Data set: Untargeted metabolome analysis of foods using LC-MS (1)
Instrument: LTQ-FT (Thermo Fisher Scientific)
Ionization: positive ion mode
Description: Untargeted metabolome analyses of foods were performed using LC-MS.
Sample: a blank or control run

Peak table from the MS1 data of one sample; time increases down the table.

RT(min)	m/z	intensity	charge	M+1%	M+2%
75.59	373.240	4.9e3	-	-	-
75.59	378.285	4.1e3	-	-	-
75.59	378.248	3.5e3	-	-	-
75.59	422.257	2.8e3	-	-	-
75.63	327.271	5.8e3	1	35	-
75.63	254.089	5.5e3	-	-	-
75.63	355.230	3.9e3	-	-	-
75.63	266.233	2.3e3	-	-	-
75.66	198.185	2.6e3	-	-	-
75.69	552.452	3.3e3	-	-	-
75.69	394.611	3.2e3	-	-	-
75.69	789.210	3.1e3	-	-	-
75.69	460.377	2.1e3	-	-	-
75.73	422.256	3.3e3	-	-	-
75.73	392.287	3.0e3	-	-	-
75.73	1381.072	2.6e3	-	-	-
75.73	395.221	2.3e3	-	-	-
75.76	355.230	4.7e3	-	-	-
75.76	690.553	3.0e3	-	-	-
75.76	365.272	2.9e3	-	-	-
75.79	297.242	4.8e3	-	-	-
75.79	390.267	3.7e3	-	-	-
75.79	369.224	2.6e3	-	-	-
75.79	345.282	2.6e3	-	-	-
75.79	436.254	2.3e3	-	-	-
75.83	394.298	3.8e3	-	-	-
75.86	422.293	3.3e3	-	-	-
75.86	690.571	3.2e3	-	-	-
75.86	422.297	2.2e3	-	-	-
75.86	394.620	2.1e3	-	-	-
75.89	552.464	2.5e3	-	-	-
75.89	876.529	2.4e3	-	-	-
75.93	750.984	2.3e3	-	-	-
75.96	378.248	3.5e3	-	-	-
75.96	360.274	3.1e3	-	-	-
75.96	1110.501	2.6e3	-	-	-
75.96	328.248	2.3e3	-	-	-
75.96	295.227	2.2e3	-	-	-
76.00	373.240	4.1e3	-	-	-
76.00	394.613	3.7e3	-	-	-
76.00	424.968	3.3e3	-	-	-
76.00	391.279	2.1e3	-	-	-
76.03	690.560	4.6e3	-	-	-
76.03	254.089	4.2e3	-	-	-
76.03	613.833	3.8e3	-	-	-
76.03	344.269	2.4e3	-	-	-
76.06	832.504	4.3e3	1	70	-
76.06	789.201	3.2e3	-	-	-
76.06	360.238	2.5e3	-	-	-
76.09	844.082	2.3e3	-	-	-
76.13	451.069	2.1e3	-	-	-
76.16	365.272	3.3e3	-	-	-
76.16	295.226	2.5e3	-	-	-
76.20	227.983	5.7e3	-	-	-
76.20	327.271	5.5e3	1	25	-
76.20	199.987	5.3e3	-	-	-
76.20	471.246	4.3e3	-	-	-
76.20	227.982	3.6e3	-	-	-
76.20	494.811	3.0e3	-	-	-
76.20	450.786	2.7e3	-	-	-
76.20	360.238	2.4e3	-	-	-
76.20	562.656	2.2e3	-	-	-
76.23	373.240	5.6e3	-	-	-
76.23	788.479	3.4e3	-	-	-
76.23	266.232	2.3e3	-	-	-
76.23	313.237	2.2e3	-	-	-
76.23	325.210	2.2e3	-	-	-
76.26	788.472	3.7e3	1	66	-
76.26	249.206	3.6e3	-	-	-
76.26	198.185	2.4e3	-	-	-
76.30	362.253	2.2e3	-	-	-
76.33	392.287	3.1e3	-	-	-
76.41	373.240	4.9e3	-	-	-
76.41	249.206	3.5e3	-	-	-
76.41	440.267	3.4e3	-	-	-
76.41	345.282	2.8e3	-	-	-
76.44	744.452	4.2e3	1	45	-
76.44	449.148	3.3e3	-	-	-
76.48	512.272	2.9e3	-	-	-
76.48	789.189	2.8e3	-	-	-
76.48	424.949	2.5e3	-	-	-
76.55	920.557	3.7e3	1	58	-
76.58	789.213	2.5e3	-	-	-
76.58	360.237	2.4e3	-	-	-
76.58	347.262	2.2e3	-	-	-
76.62	422.256	3.4e3	-	-	-
76.62	700.427	3.3e3	-	-	-
76.62	520.964	2.1e3	-	-	-
76.65	360.238	2.8e3	-	-	-
76.65	387.219	2.3e3	-	-	-
76.69	426.288	5.4e3	-	-	-
76.69	360.274	3.8e3	-	-	-
76.69	355.230	3.5e3	-	-	-
76.69	283.263	2.4e3	-	-	-
76.73	440.267	4.5e3	-	-	-
76.73	394.298	4.0e3	-	-	-
76.76	690.531	3.9e3	-	-	-
76.76	295.226	3.1e3	-	-	-
76.76	328.248	2.1e3	-	-	-
76.80	362.217	2.1e3	-	-	-
76.83	1110.497	3.2e3	-	-	-
76.83	422.293	2.2e3	-	-	-
76.83	520.965	2.1e3	-	-	-
76.86	297.242	4.9e3	-	-	-
76.86	249.206	3.2e3	-	-	-
76.86	390.267	3.0e3	-	-	-
76.86	344.269	2.5e3	-	-	-
76.90	535.837	3.6e3	-	-	-
76.90	365.272	3.4e3	-	-	-
76.93	392.287	2.9e3	-	-	-
76.93	332.279	2.8e3	-	-	-
76.93	552.443	2.4e3	-	-	-
76.97	345.282	3.4e3	-	-	-
77.00	517.591	2.2e3	-	-	-
77.03	355.230	3.7e3	-	-	-
77.03	360.238	2.4e3	-	-	-
77.03	815.477	2.3e3	-	-	-
77.07	378.285	5.7e3	-	-	-
77.07	422.257	3.4e3	-	-	-
77.07	295.227	2.9e3	-	-	-
77.10	297.242	4.3e3	-	-	-
77.10	771.448	3.6e3	-	-	-
77.10	342.254	2.9e3	-	-	-
77.10	344.269	2.5e3	-	-	-
77.10	269.211	2.3e3	-	-	-
77.10	313.237	2.2e3	-	-	-
77.14	1381.002	2.2e3	-	-	-
77.17	329.232	2.5e3	-	-	-
77.21	690.538	4.0e3	-	-	-
77.21	789.181	3.3e3	-	-	-
77.21	360.238	2.3e3	-	-	-
77.21	325.210	2.3e3	-	-	-
77.21	512.272	2.2e3	-	-	-
77.24	771.453	3.4e3	-	-	-
77.28	249.206	3.4e3	-	-	-
77.28	394.597	3.1e3	-	-	-
77.28	424.951	3.0e3	-	-	-
77.32	613.794	3.3e3	-	-	-
77.35	360.274	3.6e3	-	-	-
77.35	390.303	3.3e3	-	-	-
77.35	255.195	2.6e3	-	-	-
77.35	381.243	2.4e3	-	-	-
77.35	362.253	2.2e3	-	-	-
77.39	378.285	4.6e3	1	35	-
77.39	440.267	4.4e3	-	-	-
77.39	727.424	2.8e3	1	54	-
77.39	283.263	2.2e3	-	-	-
77.42	373.240	5.4e3	-	-	-
77.42	1118.864	3.5e3	-	-	-
77.42	727.427	2.6e3	1	57	-
77.45	297.242	4.7e3	-	-	-
77.49	458.278	2.9e3	-	-	-
77.52	552.432	3.2e3	-	-	-
77.52	448.538	2.1e3	-	-	-
77.52	957.122	2.1e3	-	-	-
77.56	357.245	4.8e3	-	-	-
77.56	394.588	2.3e3	-	-	-
77.56	1110.519	2.2e3	-	-	-
77.63	690.526	4.2e3	-	-	-
77.63	378.248	3.9e3	-	-	-
77.63	369.224	3.2e3	-	-	-
77.63	552.425	2.7e3	-	-	-
77.66	249.206	3.4e3	-	-	-
77.66	402.357	3.3e3	-	-	-
77.66	381.243	3.0e3	-	-	-
77.66	424.945	2.8e3	-	-	-
77.66	1381.002	2.3e3	-	-	-
77.66	520.085	2.2e3	-	-	-
77.66	454.246	2.1e3	-	-	-
77.66	266.232	2.1e3	-	-	-
77.69	295.226	3.0e3	-	-	-
77.69	344.243	2.1e3	-	-	-
77.73	345.281	2.5e3	-	-	-
77.76	360.237	2.6e3	-	-	-
77.76	750.984	2.5e3	-	-	-
77.83	440.267	4.4e3	-	-	-
77.83	413.233	3.2e3	-	-	-
77.83	1110.485	3.0e3	-	-	-
77.83	519.960	2.4e3	-	-	-
77.86	297.242	5.1e3	-	-	-
77.86	355.230	4.7e3	-	-	-
77.86	357.245	4.4e3	-	-	-
77.86	449.078	2.9e3	-	-	-
77.86	552.443	2.8e3	-	-	-
77.86	789.188	2.7e3	-	-	-
77.86	448.259	2.4e3	-	-	-
77.86	450.221	2.2e3	-	-	-
77.90	613.815	4.8e3	-	-	-
77.90	484.115	4.5e3	-	-	-
77.90	342.254	2.7e3	-	-	-
77.90	394.606	2.7e3	-	-	-
77.93	394.298	5.0e3	-	-	-
77.93	365.272	4.2e3	-	-	-
77.93	422.293	3.2e3	-	-	-
77.93	963.529	2.7e3	-	-	-
77.97	392.287	3.3e3	-	-	-
77.97	424.967	2.7e3	-	-	-
77.97	271.208	2.3e3	-	-	-
78.00	332.279	2.5e3	-	-	-
78.00	345.282	2.5e3	-	-	-
